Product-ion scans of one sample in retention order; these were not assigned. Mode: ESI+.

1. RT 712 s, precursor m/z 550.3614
547.3893 29
503.2379 37
493.5585 34
492.5531 42
482.2704 49
481.2628 100
311.9411 29
282.3185 28
226.9534 28
129.9854 29

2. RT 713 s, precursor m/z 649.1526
647.4497 100
589.4417 38
536.3312 33
535.3263 31
481.2675 23
477.3169 34
447.9131 31
423.1912 24
214.0806 28
213.0759 45

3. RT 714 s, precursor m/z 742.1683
739.7112 21
687.4840 42
684.5236 29
632.4094 24
630.3970 62
469.9248 23
430.9193 23
269.1041 28
251.0926 100
205.0880 41

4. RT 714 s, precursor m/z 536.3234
536.3184 28
534.5778 62
533.5750 100
533.5172 27
533.3674 41
492.5447 39
473.3658 24
284.2977 45
265.9637 56
254.2858 28

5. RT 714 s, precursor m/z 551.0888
549.3375 57
548.5624 66
548.3410 63
504.2685 49
492.5458 63
481.2603 84
464.5251 70
270.3164 100
265.9657 49
254.2868 73

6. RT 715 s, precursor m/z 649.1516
647.1729 100
589.1942 10
536.0917 16
535.0955 22
477.1149 26
447.7161 24
423.0184 14
379.7505 12
362.7753 11
158.8958 11

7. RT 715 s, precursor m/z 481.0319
479.0464 27
478.7373 21
478.3064 21
445.0959 22
442.1112 84
441.1087 100
308.0570 22
254.1740 34
135.0612 20
121.0500 20

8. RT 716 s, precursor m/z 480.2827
478.2958 44
478.1154 37
442.1178 54
441.1133 100
412.3284 40
344.0734 57
283.0570 35
251.0716 35
224.0129 36
108.0456 38

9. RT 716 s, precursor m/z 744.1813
742.2014 52
709.0852 26
688.1934 24
687.1860 41
575.1066 39
515.1123 29
430.7332 26
250.9847 100
232.9850 33
223.0046 32

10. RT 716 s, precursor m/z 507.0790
505.3259 90
505.2161 40
504.2955 100
441.1088 71
438.0447 44
437.0495 88
436.0833 39
301.0914 39
232.9847 43
226.8562 38

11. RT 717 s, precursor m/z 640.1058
638.4137 72
577.3359 66
571.0851 67
570.0685 72
569.0786 100
520.3711 89
210.9710 65
158.8953 66
125.0427 71
123.0460 62

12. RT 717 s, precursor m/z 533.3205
531.1389 74
530.1797 37
401.7669 31
284.1759 49
265.8507 47
256.1862 32
253.0050 28
226.8565 100
193.0291 28
129.9318 33

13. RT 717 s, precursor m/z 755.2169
753.1531 5
713.0878 10
712.0765 62
711.0759 100
710.0818 50
709.0755 5
696.0446 6
695.0554 9
292.0708 5
226.8542 14

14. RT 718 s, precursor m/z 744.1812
742.5233 48
741.4688 28
687.4813 59
684.5106 46
575.3524 43
572.3864 33
269.1044 85
251.0912 100
233.0811 66
226.9512 30

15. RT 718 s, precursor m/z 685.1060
683.4996 17
683.4313 100
681.3510 18
664.4717 12
613.3323 11
430.9193 12
271.0819 12
226.9497 25
155.0713 12
147.0634 13

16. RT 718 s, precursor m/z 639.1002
637.3749 63
569.3195 55
505.1600 48
439.2083 46
430.9236 47
362.9385 69
311.3028 47
265.9607 61
226.9517 100
211.0577 47

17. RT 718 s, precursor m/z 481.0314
479.4738 28
478.5363 28
478.2664 38
446.7014 27
442.3022 90
441.2958 100
315.1692 24
271.1868 28
256.2646 39
226.9584 27

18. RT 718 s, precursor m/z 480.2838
478.5316 28
441.3006 100
315.1527 30
257.2646 41
256.2639 63
254.2825 25
228.2354 41
210.2200 27
127.1520 25
109.1015 26

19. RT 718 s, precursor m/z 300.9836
299.2370 89
299.1464 87
299.1124 80
298.3425 78
259.1255 87
231.0795 76
212.2332 78
185.1117 100
176.1624 78
148.0740 87

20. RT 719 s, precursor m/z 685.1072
683.4303 100
665.4467 6
498.4424 6
401.3626 5
374.6888 5
362.9279 14
265.9747 6
226.9522 14
216.1007 6
144.0810 6

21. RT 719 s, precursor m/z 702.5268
566.8922 21
498.8972 37
431.9192 23
430.9116 100
362.9251 30
345.1614 13
282.9492 13
226.9507 67
158.9636 43
122.0976 21

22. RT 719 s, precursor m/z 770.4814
768.5311 20
634.8768 21
567.8796 21
566.8820 28
498.8963 60
430.9113 39
362.9211 36
226.9507 100
158.9630 48
108.0815 59

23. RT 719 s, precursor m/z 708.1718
664.4554 34
663.4512 69
608.3885 15
607.3876 16
552.3326 18
551.3256 50
496.2685 39
495.2650 100
439.2030 33
226.9524 23

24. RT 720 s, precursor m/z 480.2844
478.2828 24
477.2370 52
448.2628 25
442.2955 36
441.2924 31
257.2660 35
256.2622 100
254.2888 26
243.9385 24
226.9494 40

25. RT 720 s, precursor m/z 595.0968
593.5089 100
593.3817 24
526.2755 18
525.2841 29
320.8687 16
294.9447 20
252.8756 24
226.9503 40
199.0971 17
158.9654 29

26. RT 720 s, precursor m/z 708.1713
706.5087 8
664.4572 26
663.4529 66
607.3892 23
552.3326 15
551.3281 40
496.2670 23
495.2648 100
439.2034 21
226.9532 8

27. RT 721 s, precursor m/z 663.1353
661.4647 62
608.3999 17
607.3868 23
551.3357 24
496.2692 25
495.2647 100
440.2115 20
439.2031 66
384.1368 17
362.9315 17

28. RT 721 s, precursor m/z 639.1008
637.3846 44
570.3126 45
497.2830 72
430.9129 41
362.9312 48
283.2635 90
226.9532 91
165.0078 38
159.9722 39
158.9669 100

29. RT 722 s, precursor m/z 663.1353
661.4645 100
608.3943 15
607.3906 42
549.3422 16
496.2676 26
495.2652 63
440.2067 16
439.2041 53
383.1409 19
225.0792 16

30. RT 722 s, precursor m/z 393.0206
391.2726 68
391.1932 100
391.1472 76
348.1717 78
326.0600 63
295.1886 69
286.9920 96
267.0803 62
158.9706 90
149.0223 65

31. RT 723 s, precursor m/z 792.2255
727.4531 14
685.4417 21
665.4721 13
463.7776 15
463.2767 14
447.8973 12
226.9482 24
136.1132 26
130.1599 100
125.1117 18

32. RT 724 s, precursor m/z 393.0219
390.2093 68
327.2584 61
231.0897 66
226.9577 92
216.9191 54
172.1143 74
170.0935 57
167.0309 58
158.9652 100
144.1368 62

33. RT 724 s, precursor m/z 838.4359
771.4871 7
770.8482 7
702.8647 8
685.4362 9
566.8917 23
430.9138 8
362.9259 10
226.9516 43
174.0827 10
173.0797 100

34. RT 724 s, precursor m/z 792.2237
686.4318 16
685.4387 18
661.4644 12
463.7833 18
463.2771 27
226.9478 19
158.9639 21
136.1136 19
131.1635 18
130.1600 100

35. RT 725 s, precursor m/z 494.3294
492.5297 68
492.3052 36
492.1781 34
491.2987 45
455.3144 41
381.2649 50
270.3172 73
269.1693 33
242.2847 60
226.9521 100

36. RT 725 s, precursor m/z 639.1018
637.4709 42
570.3116 54
569.3204 45
395.9443 40
283.2551 46
234.9964 38
226.9545 100
225.0743 46
179.0779 53
158.9660 64

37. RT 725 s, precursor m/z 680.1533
665.4555 13
664.4556 52
663.4536 92
607.3929 17
552.3309 11
551.3271 43
496.2711 44
495.2664 100
440.2088 13
439.2034 47

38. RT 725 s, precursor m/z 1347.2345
702.8550 5
687.4431 11
686.4381 43
685.4343 100
666.1708 3
566.8882 5
476.9669 3
430.9204 5
362.9290 4
226.9487 5

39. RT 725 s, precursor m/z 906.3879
904.5656 25
903.5677 47
770.8521 29
634.8829 19
430.9127 34
362.9310 38
245.1012 39
243.1204 21
226.9527 100
158.9651 20

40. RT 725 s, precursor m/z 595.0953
593.5172 50
526.2917 60
525.2887 100
456.8720 61
343.2134 46
336.2584 46
286.3148 46
242.9273 46
226.9500 62
186.8955 48

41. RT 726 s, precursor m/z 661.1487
659.5065 55
658.4995 84
607.3904 61
601.4426 67
549.3360 43
495.2651 70
489.3186 51
439.2025 51
225.0764 100
207.0671 45

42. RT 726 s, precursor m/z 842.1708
783.5736 22
670.4283 25
566.8868 34
430.9077 30
365.1780 34
346.1574 65
328.1524 31
319.1674 25
300.1556 24
226.9516 100

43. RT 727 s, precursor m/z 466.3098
466.3075 35
464.3028 46
464.2500 24
463.7826 100
388.8079 28
278.2525 31
265.9599 47
242.0466 29
226.9528 74
149.0250 26

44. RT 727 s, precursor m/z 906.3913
903.5576 25
838.8318 18
702.8622 23
498.9006 26
430.9136 15
362.9267 32
245.1013 42
243.1197 18
226.9524 100
158.9637 25

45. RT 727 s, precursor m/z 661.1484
659.5048 26
658.5001 36
602.4452 22
601.4434 61
549.3406 32
495.2671 25
490.3221 24
489.3191 58
225.0770 100
207.0656 37

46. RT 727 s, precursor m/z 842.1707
783.5670 50
782.5594 37
771.4823 27
634.8763 40
566.8898 35
347.1687 29
346.1600 51
328.1549 32
300.1617 49
226.9526 100

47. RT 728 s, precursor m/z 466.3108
464.3144 26
463.7773 70
463.2772 100
402.0221 23
383.1898 27
294.9457 27
266.9663 21
265.9651 60
243.2890 23
242.2874 32

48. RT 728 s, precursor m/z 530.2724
528.3685 33
526.4232 31
526.2816 32
516.3575 30
497.8223 31
482.5190 62
230.1281 31
226.9507 100
158.9642 64
136.1109 36

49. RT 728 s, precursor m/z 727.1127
688.4406 3
687.4424 10
686.4380 39
685.4360 100
661.4634 3

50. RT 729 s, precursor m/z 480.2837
442.2975 11
441.3000 30
286.3043 10
284.2951 13
270.2768 11
257.2662 24
256.2629 100
243.2838 11
242.2855 13
228.2324 36

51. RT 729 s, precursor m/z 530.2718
528.5497 87
528.3012 29
482.5246 55
226.9497 100
219.0869 27
168.1440 27
158.9648 35
150.1421 29
135.0795 27
122.0980 32

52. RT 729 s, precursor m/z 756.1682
753.6224 42
709.6108 43
685.4365 65
645.4235 38
583.4669 61
425.3354 83
320.1469 100
302.1432 55
274.1429 51
226.9477 73

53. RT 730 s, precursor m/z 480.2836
478.5300 25
477.2283 20
441.2967 30
312.3279 18
284.2946 53
257.2668 46
256.2641 100
229.2376 20
228.2354 31
116.1092 24

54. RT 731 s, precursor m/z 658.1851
601.4384 27
549.3350 20
547.3756 34
546.3741 60
489.3182 38
467.3306 23
377.1908 35
225.0756 100
207.0665 35
179.0688 26

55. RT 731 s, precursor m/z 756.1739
697.5221 51
696.5113 57
644.4196 42
584.3908 74
583.4687 39
425.3392 74
320.1476 100
302.1378 37
292.1578 32
274.1431 44

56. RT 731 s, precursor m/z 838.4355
782.5453 12
702.8635 16
634.8718 18
566.8812 20
498.9001 11
430.9144 13
294.9424 9
226.9512 100
158.9636 29
135.0006 10

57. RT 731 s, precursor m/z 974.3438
971.7310 20
838.8325 21
702.8565 21
566.8896 22
495.5648 23
494.5632 100
466.5381 18
430.9100 42
362.9232 36
226.9505 85

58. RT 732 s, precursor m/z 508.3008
505.5217 51
505.3373 38
480.5192 50
466.4934 36
443.3387 40
441.2928 74
354.3684 34
284.2951 55
257.2720 40
256.2628 100

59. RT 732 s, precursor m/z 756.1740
696.5129 79
644.4071 46
585.3935 31
584.3909 62
472.2664 49
320.1482 100
302.1364 40
274.1518 41
256.1304 59
226.9516 49

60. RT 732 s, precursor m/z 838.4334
770.8441 13
702.8610 25
634.8680 16
566.8888 41
498.8990 21
430.9089 33
362.9252 19
294.9368 15
226.9518 100
158.9630 25

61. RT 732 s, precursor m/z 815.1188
748.5326 21
499.8928 21
456.3180 20
417.2832 19
332.2986 21
275.0581 19
244.1690 22
226.9512 76
151.1351 18
150.1275 100

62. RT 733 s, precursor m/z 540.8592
538.5470 25
537.6174 47
507.3074 24
503.4946 40
502.4955 100
362.9224 29
281.0538 24
270.9825 27
265.9643 22
226.9503 18

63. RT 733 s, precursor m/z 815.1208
813.5444 30
812.5751 30
811.5724 40
748.5403 29
679.5873 28
537.9145 36
533.2675 49
304.9757 28
226.9504 57
150.1281 100

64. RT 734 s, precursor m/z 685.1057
683.5112 10
683.4351 100
682.9434 6
682.4482 6
643.5991 6
430.9173 7
379.9231 6
379.1219 6
362.9279 9
226.9518 20

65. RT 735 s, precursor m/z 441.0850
439.4944 44
439.2324 61
438.5054 100
438.2378 81
371.1640 54
304.9759 47
275.1148 47
270.9713 45
265.9658 50
253.1669 46

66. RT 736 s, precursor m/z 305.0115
303.1845 33
303.1422 100
303.1067 33
291.1873 23
259.1898 22
212.2391 33
129.9864 25

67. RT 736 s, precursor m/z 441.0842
439.2992 50
439.2292 48
439.1458 54
438.5045 52
438.2359 100
400.2198 38
371.1604 36
273.0648 52
226.9506 50
217.1058 41

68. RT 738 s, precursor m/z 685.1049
683.5747 10
683.4301 100
682.6384 10
634.8678 8
614.3524 10
553.3354 8
417.3525 14
259.1098 9
226.9532 15
150.1325 8

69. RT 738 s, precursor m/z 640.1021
638.5485 43
570.5196 40
569.3140 100
514.8881 46
409.2968 50
283.2597 45
226.9532 55
158.9668 70
136.1116 69
130.1565 67

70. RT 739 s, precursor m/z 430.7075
429.1679 4
428.2859 4
415.2817 3
312.2953 4
311.2881 6
239.1573 3
228.9558 5
226.9521 100
159.0773 4
158.9638 30

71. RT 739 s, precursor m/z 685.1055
683.5959 9
683.4315 100
681.6168 8
681.3692 9
281.0383 8
265.9590 13
226.9500 20
219.1723 9
209.0331 8
179.0738 8

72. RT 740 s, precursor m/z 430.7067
428.7172 4
362.9222 6
340.6739 4
311.2918 8
245.0722 5
227.9489 5
226.9518 100
158.9636 23
149.0228 5
129.9889 4

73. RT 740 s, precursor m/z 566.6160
566.6202 33
530.5257 20
520.5781 25
510.5595 20
430.9097 94
362.9280 57
295.9412 17
294.9393 22
226.9516 100
158.9647 29

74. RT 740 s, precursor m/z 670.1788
668.6180 42
559.3765 49
558.3747 100
446.2518 50
401.9435 38
363.9346 40
362.9295 66
283.2656 56
226.9536 82
158.9633 46

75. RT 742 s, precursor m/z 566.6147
564.6241 25
430.9149 65
362.9252 100
294.9389 57
282.3102 11
280.9686 11
265.9632 12
226.9506 98
158.9652 49
155.0965 13

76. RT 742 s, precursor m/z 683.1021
680.5849 72
654.3931 57
613.3480 80
257.1151 53
228.9703 55
226.9499 70
199.0944 53
164.0864 54
158.9638 100
136.0088 51

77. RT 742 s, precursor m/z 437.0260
435.2790 34
435.2059 44
435.1562 26
434.2868 100
371.1584 23
320.8663 35
278.1004 25
244.1384 26
232.9705 26
163.1369 29

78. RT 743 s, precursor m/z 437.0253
435.2193 76
434.7821 73
434.2832 100
371.1661 57
350.8986 44
329.1394 57
324.9716 46
301.2127 42
301.0608 48
230.9256 43

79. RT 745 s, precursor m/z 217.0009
215.0358 100
51.9034 42

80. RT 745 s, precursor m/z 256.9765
240.0532 80
240.0316 100
195.0496 61
190.9448 62
189.1618 77
188.9320 67
171.2134 69
121.0215 69
119.0117 71
90.9375 69

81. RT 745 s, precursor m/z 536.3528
534.3516 100
533.3452 64
533.1273 54
455.0475 41
445.1844 48
362.7683 64
284.1729 41
265.8504 51
254.1752 58
196.0401 52

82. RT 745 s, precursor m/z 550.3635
548.3558 15
547.3604 11
509.3322 27
508.3256 100
481.0569 32
296.2016 13
282.1894 12
254.1755 13
198.9718 10
137.0036 10

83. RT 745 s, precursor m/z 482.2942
480.3075 100
479.0645 15
442.1056 16
441.1545 13
441.1089 40
405.0838 12
362.7675 23
336.9833 15
199.0043 13
147.0251 13

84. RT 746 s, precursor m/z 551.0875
549.3467 13
549.1334 16
510.3447 15
509.3282 51
508.3228 100
481.0517 46
465.0478 17
417.0855 17
378.2243 17
137.0410 15

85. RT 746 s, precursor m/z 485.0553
483.3261 91
483.0671 39
482.3245 100
482.0616 85
464.3133 24
443.1126 44
442.1113 61
441.1058 41
319.0079 23
282.1941 22

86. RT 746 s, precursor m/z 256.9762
255.0123 65
254.9519 93
219.9781 74
215.9186 67
202.0590 100
190.9888 67
189.0113 80
173.0591 80

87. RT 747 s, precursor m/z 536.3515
534.3498 100
533.3522 57
532.9846 36
492.3386 34
444.1860 45
401.7711 40
307.6661 48
284.2136 48
265.8481 65
226.8562 44

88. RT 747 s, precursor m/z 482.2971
480.3066 100
466.3284 13
442.1205 18
441.1101 21
282.1941 23
276.0542 14
254.1751 25
244.9893 14
161.0661 16
142.1018 15

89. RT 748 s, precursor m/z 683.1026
681.3721 92
679.5828 90
639.1033 94
390.1874 100
359.3675 96
257.0768 98
204.1136 100
201.1080 100
150.1303 94
137.0040 96

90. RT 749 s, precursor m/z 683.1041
681.5823 57
550.6022 49
510.4040 47
357.1515 47
297.2806 55
283.2610 62
249.1480 47
225.0416 55
150.1323 100
122.0978 53

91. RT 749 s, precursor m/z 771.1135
620.0463 57
499.8881 65
498.9024 78
489.2042 58
430.9109 78
324.1536 61
245.1121 62
226.9521 90
158.9631 100
121.0598 65

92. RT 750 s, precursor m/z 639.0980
637.3882 100
570.3089 65
569.3104 43
534.5711 41
521.5920 53
363.9264 50
283.2584 42
256.2371 48
215.2092 49
136.1103 41

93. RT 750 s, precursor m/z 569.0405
566.6096 31
530.5247 97
430.9088 62
362.9252 68
294.9425 73
291.1968 31
226.9506 100
197.8997 30
158.9635 65
90.9722 33

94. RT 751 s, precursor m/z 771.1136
508.5748 21
498.8945 31
487.1675 20
430.9107 46
259.1379 20
226.9830 31
226.9483 100
163.1133 18
158.9634 29
108.0810 23

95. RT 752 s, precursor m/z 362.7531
361.0585 6
360.9747 15
360.1921 8
287.1776 5
227.8466 16
226.8434 100
158.8899 59
148.8590 4
90.9325 5
61.0455 4

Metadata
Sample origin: Cyanobacteria
Instrument: maXis
Preparation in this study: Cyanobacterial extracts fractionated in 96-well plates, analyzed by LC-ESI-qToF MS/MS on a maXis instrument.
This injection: method: LC-ESI-qToF MS/MS, maXis
Dataset: Cyanobacteria
